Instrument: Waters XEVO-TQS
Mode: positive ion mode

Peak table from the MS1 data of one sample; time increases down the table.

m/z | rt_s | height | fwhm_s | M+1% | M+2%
315.749 | 779 | 4.6e6 | 19 | - | -
465.969 | 779 | 3.9e6 | 10 | - | -
497.012 | 779 | 3.8e6 | 6 | - | -
167.321 | 779 | 3.8e6 | 32 | - | -
514.933 | 779 | 3.2e6 | 14 | - | -
554.552 | 779 | 3.1e6 | 12 | - | -
373.674 | 779 | 3.1e6 | 7 | - | -
177.242 | 779 | 2.9e6 | 12 | - | -
96.724 | 779 | 2.8e6 | 7 | - | -
528.246 | 780 | 5.9e6 | 50 | - | -
125.270 | 780 | 3.5e6 | 7 | - | -
527.670 | 780 | 3.3e6 | 21 | - | -
176.986 | 780 | 3.2e6 | 21 | - | -
82.835 | 780 | 3.1e6 | 5 | - | -
427.886 | 780 | 2.7e6 | 6 | - | -
254.304 | 781 | 6.1e6 | 25 | - | -
528.118 | 781 | 5.9e6 | 78 | - | -
315.685 | 781 | 4.4e6 | 19 | - | -
312.165 | 781 | 4.4e6 | 17 | - | -
531.510 | 781 | 4.1e6 | 16 | - | -
300.644 | 781 | 3.1e6 | 7 | - | -
149.592 | 781 | 2.9e6 | 5 | - | -
315.877 | 782 | 5.2e6 | 21 | - | -
315.813 | 782 | 4.9e6 | 21 | - | -
316.197 | 782 | 4.8e6 | 18 | - | -
133.207 | 782 | 4.6e6 | 103 | - | -
83.027 | 782 | 3.5e6 | 11 | - | -
139.287 | 782 | 3.5e6 | 8 | - | -
300.964 | 782 | 3.1e6 | 10 | - | -
149.656 | 783 | 3.7e6 | 14 | - | -
96.660 | 783 | 3.6e6 | 6 | - | -
146.776 | 783 | 3.3e6 | 7 | - | -
154.072 | 783 | 3.2e6 | 7 | - | -
135.831 | 783 | 3.1e6 | 11 | - | -
350.824 | 783 | 2.8e6 | 12 | - | -
195.420 | 784 | 7.9e6 | 13 | - | -
253.792 | 784 | 5.3e6 | 25 | - | -
316.133 | 784 | 4.9e6 | 21 | - | -
195.484 | 784 | 4.0e6 | 14 | - | -
88.915 | 784 | 3.9e6 | 18 | - | -
465.777 | 784 | 3.8e6 | 12 | - | -
139.031 | 784 | 3.7e6 | 28 | - | -
89.043 | 784 | 3.6e6 | 12 | - | -
195.356 | 785 | 8.5e6 | 26 | - | -
316.261 | 785 | 6.7e6 | 16 | - | -
254.112 | 785 | 5.7e6 | 24 | - | -
316.005 | 785 | 5.0e6 | 21 | - | -
56.080 | 785 | 4.5e6 | 16 | - | -
554.488 | 785 | 4.0e6 | 26 | - | -
255.072 | 785 | 3.4e6 | 13 | - | -
499.380 | 786 | 1.0e7 | 50 | - | -
194.780 | 786 | 8.5e6 | 30 | - | -
253.984 | 786 | 6.0e6 | 17 | - | -
315.941 | 786 | 5.9e6 | 25 | - | -
527.798 | 786 | 4.7e6 | 27 | - | -
527.734 | 786 | 4.5e6 | 107 | - | -
253.728 | 786 | 4.3e6 | 22 | - | -
465.841 | 786 | 4.1e6 | 29 | - | -
254.432 | 786 | 3.6e6 | 14 | - | -
322.854 | 786 | 3.5e6 | 8 | - | -
500.084 | 786 | 3.2e6 | 9 | - | -
213.725 | 786 | 3.1e6 | 10 | - | -
499.444 | 787 | 9.3e6 | 93 | - | -
194.844 | 787 | 9.2e6 | 21 | - | -
194.652 | 787 | 7.9e6 | 26 | - | -
253.920 | 787 | 6.4e6 | 16 | - | -
253.856 | 787 | 6.3e6 | 24 | - | -
254.176 | 787 | 5.5e6 | 26 | - | -
254.240 | 787 | 5.3e6 | 26 | - | -
315.621 | 787 | 5.1e6 | 15 | - | -
528.054 | 787 | 5.1e6 | 111 | - | -
528.438 | 787 | 4.4e6 | 20 | - | -
316.325 | 787 | 4.2e6 | 19 | - | -
540.919 | 787 | 3.4e6 | 22 | - | -
120.726 | 788 | 8.1e6 | 91 | - | -
254.048 | 788 | 5.3e6 | 28 | - | -
125.206 | 788 | 4.7e6 | 31 | - | -
254.368 | 788 | 4.5e6 | 18 | - | -
253.600 | 788 | 3.8e6 | 17 | - | -
146.968 | 788 | 3.6e6 | 6 | - | -
528.182 | 789 | 5.6e6 | 77 | - | -
88.979 | 789 | 4.3e6 | 49 | - | -
427.758 | 789 | 4.1e6 | 18 | - | -
180.826 | 789 | 3.9e6 | 15 | - | -
325.094 | 789 | 3.8e6 | 26 | - | -
195.292 | 790 | 8.9e6 | 30 | - | -
120.598 | 790 | 7.6e6 | 66 | - | -
499.572 | 790 | 5.8e6 | 86 | - | -
528.310 | 790 | 5.6e6 | 107 | - | -
300.836 | 790 | 4.8e6 | 37 | - | -
499.636 | 790 | 4.5e6 | 30 | - | -
82.707 | 790 | 3.8e6 | 8 | - | -
149.912 | 790 | 3.6e6 | 10 | - | -
149.720 | 790 | 3.5e6 | 16 | - | -
82.643 | 790 | 3.3e6 | 7 | - | -
499.892 | 790 | 3.3e6 | 10 | - | -
499.252 | 791 | 1.1e7 | 95 | - | -
120.854 | 791 | 8.3e6 | 70 | - | -
124.694 | 791 | 4.9e6 | 8 | - | -
253.664 | 791 | 4.7e6 | 24 | - | -
97.236 | 791 | 4.4e6 | 8 | - | -
88.659 | 791 | 3.6e6 | 8 | - | -
540.855 | 791 | 3.2e6 | 14 | - | -
337.191 | 791 | 3.0e6 | 8 | - | -
173.850 | 791 | 2.6e6 | 8 | - | -
97.044 | 792 | 3.8e6 | 29 | - | -
132.567 | 792 | 3.7e6 | 14 | - | -
124.950 | 792 | 3.5e6 | 19 | - | -
465.713 | 792 | 3.5e6 | 8 | - | -
194.588 | 793 | 5.3e6 | 29 | - | -
133.271 | 793 | 4.8e6 | 29 | - | -
181.018 | 793 | 4.2e6 | 20 | - | -
278.434 | 793 | 3.9e6 | 9 | - | -
55.824 | 793 | 3.7e6 | 22 | - | -
496.756 | 793 | 3.6e6 | 14 | - | -
528.502 | 793 | 3.2e6 | 5 | - | -
194.716 | 794 | 8.7e6 | 27 | - | -
138.839 | 794 | 5.7e6 | 52 | - | -
300.964 | 794 | 4.9e6 | 15 | - | -
138.583 | 794 | 3.7e6 | 12 | - | -
331.943 | 794 | 3.3e6 | 18 | - | -
531.255 | 794 | 3.1e6 | 6 | - | -
300.900 | 795 | 5.7e6 | 29 | - | -
125.078 | 795 | 4.9e6 | 44 | - | -
301.092 | 795 | 4.4e6 | 23 | - | -
89.107 | 795 | 4.4e6 | 8 | - | -
531.510 | 795 | 3.9e6 | 22 | - | -
322.982 | 795 | 3.7e6 | 11 | - | -
500.020 | 795 | 3.3e6 | 7 | - | -
149.592 | 795 | 3.3e6 | 9 | - | -
531.383 | 795 | 3.2e6 | 8 | - | -
622.142 | 795 | 3.1e6 | 7 | - | -
540.663 | 796 | 5.3e6 | 56 | - | -
496.564 | 796 | 4.9e6 | 8 | - | -
350.632 | 796 | 3.8e6 | 15 | - | -
82.771 | 796 | 3.6e6 | 6 | - | -
99.092 | 796 | 3.2e6 | 14 | - | -
94.868 | 796 | 3.0e6 | 9 | - | -
149.400 | 797 | 5.5e6 | 44 | - | -
96.724 | 797 | 5.0e6 | 9 | - | -
181.595 | 797 | 4.3e6 | 11 | - | -
149.848 | 797 | 3.7e6 | 20 | - | -
176.794 | 797 | 3.7e6 | 24 | - | -
465.649 | 797 | 3.5e6 | 7 | - | -
88.915 | 797 | 3.3e6 | 7 | - | -
541.047 | 797 | 3.3e6 | 8 | - | -
322.918 | 797 | 3.1e6 | 12 | - | -
89.235 | 798 | 4.2e6 | 5 | - | -
177.242 | 798 | 3.7e6 | 11 | - | -
312.485 | 798 | 3.5e6 | 13 | - | -
496.692 | 798 | 3.0e6 | 12 | - | -
120.790 | 799 | 1.1e7 | 25 | - | -
499.316 | 799 | 9.9e6 | 111 | - | -
121.174 | 799 | 9.7e6 | 24 | - | -
120.918 | 799 | 9.3e6 | 54 | - | -
120.662 | 799 | 9.1e6 | 68 | - | -
495.796 | 799 | 5.6e6 | 86 | - | -
374.570 | 799 | 4.1e6 | 7 | - | -
279.394 | 799 | 3.8e6 | 43 | - | -
531.318 | 799 | 3.7e6 | 7 | - | -
498.932 | 800 | 1.1e7 | 94 | - | -
121.110 | 800 | 8.3e6 | 77 | - | -
563.385 | 800 | 6.0e6 | 94 | - | -
428.270 | 800 | 4.8e6 | 7 | - | -
300.708 | 800 | 4.3e6 | 13 | - | -
56.080 | 800 | 4.0e6 | 12 | - | -
96.980 | 800 | 4.0e6 | 14 | - | -
56.208 | 800 | 3.7e6 | 17 | - | -
331.879 | 800 | 3.1e6 | 7 | - | -
121.238 | 801 | 7.1e6 | 59 | - | -
495.988 | 801 | 6.9e6 | 154 | - | -
139.159 | 801 | 5.7e6 | 37 | - | -
121.302 | 801 | 5.0e6 | 39 | - | -
284.707 | 801 | 4.4e6 | 9 | - | -
496.500 | 801 | 4.2e6 | 56 | - | -
284.579 | 801 | 3.7e6 | 16 | - | -
150.104 | 801 | 3.2e6 | 21 | - | -
427.822 | 801 | 3.1e6 | 11 | - | -
120.982 | 802 | 9.6e6 | 66 | - | -
120.470 | 802 | 6.5e6 | 35 | - | -
540.791 | 802 | 5.1e6 | 74 | - | -
539.703 | 802 | 4.7e6 | 21 | - | -
55.824 | 802 | 4.2e6 | 12 | - | -
81.042 | 802 | 3.5e6 | 8 | - | -
96.788 | 802 | 3.4e6 | 28 | - | -
284.963 | 802 | 3.0e6 | 12 | - | -
499.508 | 803 | 7.2e6 | 90 | - | -
300.772 | 803 | 5.0e6 | 13 | - | -
540.919 | 803 | 4.8e6 | 10 | - | -
285.027 | 803 | 4.5e6 | 18 | - | -
55.952 | 803 | 4.2e6 | 30 | - | -
83.091 | 803 | 3.0e6 | 8 | - | -
285.283 | 803 | 2.8e6 | 6 | - | -
153.240 | 804 | 6.9e6 | 127 | - | -
83.155 | 804 | 4.5e6 | 19 | - | -
499.700 | 804 | 4.3e6 | 20 | - | -
427.758 | 804 | 3.9e6 | 17 | - | -
94.996 | 804 | 3.7e6 | 6 | - | -
554.424 | 805 | 5.8e6 | 14 | - | -
539.767 | 805 | 4.7e6 | 90 | - | -
